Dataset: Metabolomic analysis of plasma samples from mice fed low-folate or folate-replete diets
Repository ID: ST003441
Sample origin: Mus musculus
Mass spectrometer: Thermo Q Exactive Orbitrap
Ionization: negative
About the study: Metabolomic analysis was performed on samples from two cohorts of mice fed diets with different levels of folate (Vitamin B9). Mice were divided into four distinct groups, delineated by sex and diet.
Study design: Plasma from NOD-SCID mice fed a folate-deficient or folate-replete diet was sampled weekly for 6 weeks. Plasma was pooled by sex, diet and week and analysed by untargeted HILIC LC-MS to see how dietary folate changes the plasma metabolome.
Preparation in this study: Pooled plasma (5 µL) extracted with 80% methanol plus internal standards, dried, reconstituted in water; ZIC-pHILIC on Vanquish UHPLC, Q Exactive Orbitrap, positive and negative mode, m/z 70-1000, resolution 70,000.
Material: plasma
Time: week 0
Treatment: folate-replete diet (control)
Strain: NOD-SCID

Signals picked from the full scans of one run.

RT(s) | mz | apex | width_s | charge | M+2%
1078 | 754.422 | 1.0e5 | 24 | - | -
1078 | 895.706 | 9.4e4 | 7 | - | -
1078 | 789.743 | 9.1e4 | 13 | - | -
1078 | 206.047 | 9.0e4 | 27 | - | -
1078 | 560.318 | 9.0e4 | 16 | - | -
1078 | 931.195 | 8.0e4 | 20 | 2 | -
1078 | 188.871 | 5.0e4 | 15 | - | -
1079 | 314.901 | 3.8e5 | 14 | - | -
1079 | 453.851 | 3.5e5 | 12 | - | -
1079 | 115.077 | 3.4e5 | 56 | - | -
1079 | 526.829 | 2.2e5 | 21 | - | -
1079 | 256.927 | 1.6e5 | 17 | - | -
1079 | 758.759 | 1.4e5 | 17 | - | -
1079 | 105.936 | 1.3e5 | 149 | - | -
1079 | 124.002 | 8.1e4 | 14 | - | -
1079 | 122.931 | 6.8e4 | 16 | - | -
1079 | 180.927 | 5.4e4 | 22 | - | -
1079 | 180.971 | 5.3e4 | 13 | - | -
1079 | 219.182 | 5.0e4 | 9 | - | -
1079 | 454.353 | 5.0e4 | 7 | - | -
1079 | 84.009 | 4.9e4 | 19 | - | -
1079 | 103.414 | 4.6e4 | 14 | - | -
1079 | 438.866 | 4.3e4 | 15 | - | -
1080 | 228.920 | 2.5e5 | 17 | - | -
1080 | 860.053 | 2.4e5 | 16 | - | -
1080 | 134.973 | 2.1e5 | 22 | - | -
1080 | 190.956 | 1.7e5 | 21 | - | -
1080 | 295.406 | 1.3e5 | 12 | - | -
1080 | 334.876 | 1.2e5 | 15 | - | -
1080 | 792.247 | 1.2e5 | 26 | 2 | -
1080 | 613.302 | 1.1e5 | 17 | - | -
1080 | 898.211 | 7.2e4 | 24 | - | -
1080 | 168.962 | 6.9e4 | 19 | - | -
1080 | 838.730 | 6.6e4 | 28 | - | -
1080 | 79.865 | 4.8e4 | 13 | - | -
1080 | 468.857 | 3.9e4 | 15 | - | -
1081 | 162.966 | 2.5e5 | 16 | - | -
1081 | 401.371 | 2.4e5 | 17 | - | -
1081 | 683.444 | 1.6e5 | 28 | - | -
1081 | 719.267 | 1.2e5 | 22 | 2 | -
1081 | 686.281 | 1.1e5 | 22 | 2 | -
1081 | 860.387 | 9.6e4 | 16 | - | -
1081 | 400.896 | 9.5e4 | 7 | - | -
1081 | 294.921 | 9.4e4 | 15 | - | -
1081 | 719.099 | 8.3e4 | 6 | - | -
1081 | 334.918 | 8.0e4 | 13 | - | -
1081 | 162.972 | 7.2e4 | 14 | - | -
1081 | 790.077 | 7.0e4 | 24 | - | -
1081 | 372.895 | 6.5e4 | 27 | - | -
1081 | 156.955 | 6.0e4 | 19 | - | -
1081 | 150.963 | 5.7e4 | 13 | - | -
1081 | 99.007 | 4.9e4 | 23 | - | -
1081 | 683.778 | 4.8e4 | 15 | - | -
1082 | 877.714 | 3.4e5 | 27 | - | -
1082 | 825.734 | 2.0e5 | 27 | 1 | -
1082 | 739.263 | 1.5e5 | 26 | - | -
1082 | 772.250 | 1.3e5 | 26 | - | -
1082 | 633.297 | 1.1e5 | 13 | - | -
1082 | 163.017 | 1.0e5 | 15 | - | -
1082 | 966.017 | 9.7e4 | 13 | - | -
1082 | 803.074 | 8.6e4 | 21 | - | -
1082 | 229.026 | 7.1e4 | 13 | - | -
1082 | 94.982 | 6.0e4 | 8 | - | -
1082 | 103.413 | 3.1e4 | 6 | - | -
1083 | 908.709 | 1.9e5 | 26 | - | -
1083 | 306.922 | 8.3e4 | 20 | - | -
1083 | 654.790 | 6.6e4 | 12 | - | -
1084 | 897.710 | 2.4e5 | 27 | - | -
1084 | 560.819 | 4.7e4 | 9 | - | -
1084 | 228.838 | 4.3e4 | 10 | - | -
1084 | 290.030 | 3.6e4 | 13 | - | -
1086 | 844.729 | 3.7e5 | 27 | - | -
1086 | 240.950 | 6.1e4 | 15 | - | -
1086 | 909.037 | 5.2e4 | 13 | - | -
1086 | 841.724 | 4.1e4 | 10 | - | -
1087 | 950.693 | 1.4e5 | 28 | - | -
1087 | 825.064 | 9.1e4 | 23 | 3 | -
1087 | 767.752 | 9.0e4 | 23 | - | -
1087 | 838.397 | 8.7e4 | 23 | - | -
1087 | 878.712 | 7.2e4 | 15 | - | -
1087 | 951.194 | 4.3e4 | 7 | - | -
1087 | 114.936 | 4.3e4 | 53 | - | -
1087 | 140.984 | 4.2e4 | 12 | - | -
1088 | 125.900 | 7.5e4 | 6 | - | -
1088 | 852.718 | 6.5e4 | 21 | - | -
1088 | 944.027 | 5.6e4 | 9 | - | -
1088 | 134.986 | 4.7e4 | 26 | - | -
1089 | 122.964 | 5.6e4 | 7 | - | -
1089 | 748.763 | 4.6e4 | 9 | - | -
1089 | 788.741 | 3.6e4 | 12 | - | -
1089 | 866.720 | 3.6e4 | 6 | - | -
1089 | 648.120 | 3.4e4 | 5 | - | -
1089 | 760.754 | 3.2e4 | 13 | - | -
1090 | 819.406 | 6.2e4 | 6 | - | -
1090 | 713.440 | 5.9e4 | 7 | - | -
1091 | 830.054 | 4.6e4 | 11 | - | -
1091 | 784.084 | 4.4e4 | 11 | - | -
1091 | 925.369 | 4.4e4 | 6 | - | -
1091 | 762.093 | 4.0e4 | 8 | - | -
1093 | 889.723 | 8.0e4 | 7 | - | -
